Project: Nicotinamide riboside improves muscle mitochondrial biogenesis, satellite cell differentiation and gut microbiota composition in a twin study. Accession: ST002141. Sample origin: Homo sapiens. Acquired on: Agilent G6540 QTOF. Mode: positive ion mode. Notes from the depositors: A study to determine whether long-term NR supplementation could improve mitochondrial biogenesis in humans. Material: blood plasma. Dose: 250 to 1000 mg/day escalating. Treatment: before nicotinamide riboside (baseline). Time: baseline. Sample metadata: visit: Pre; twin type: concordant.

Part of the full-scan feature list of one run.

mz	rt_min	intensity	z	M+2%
551.271	0.46	6.1e3	1	-
589.448	0.46	6.0e3	-	-
475.298	0.46	5.8e3	1	-
401.269	0.46	5.7e3	-	-
641.545	0.46	5.3e3	-	-
405.373	0.46	5.3e3	-	-
610.502	0.46	4.9e3	-	-
336.316	0.46	4.2e3	-	-
315.254	0.46	3.8e3	-	-
525.277	0.46	3.7e3	-	-
607.255	0.46	3.7e3	-	-
347.171	0.46	3.6e3	-	-
870.435	0.46	3.5e3	-	-
495.402	0.46	3.5e3	-	-
611.498	0.46	3.1e3	-	-
623.227	0.46	2.9e3	-	-
286.144	0.47	1.5e5	1	3
320.171	0.47	1.2e5	1	3
424.363	0.47	1.7e4	1	-
468.389	0.47	1.6e4	1	-
239.128	0.47	1.6e4	-	-
521.420	0.47	1.5e4	1	-
295.227	0.47	1.1e4	-	-
380.337	0.47	1.1e4	1	-
556.296	0.47	9.6e3	-	-
496.275	0.47	7.4e3	-	-
496.420	0.47	7.0e3	1	-
519.405	0.47	6.4e3	1	-
326.305	0.47	6.2e3	-	-
540.446	0.47	6.0e3	1	-
158.154	0.47	5.9e3	-	-
277.216	0.47	4.8e3	-	-
313.237	0.47	4.8e3	-	-
540.301	0.47	4.4e3	-	-
315.194	0.47	4.2e3	-	-
523.435	0.47	4.0e3	-	-
539.430	0.47	4.0e3	-	-
303.144	0.47	3.9e3	-	-
493.388	0.47	3.8e3	-	-
584.473	0.47	3.7e3	-	-
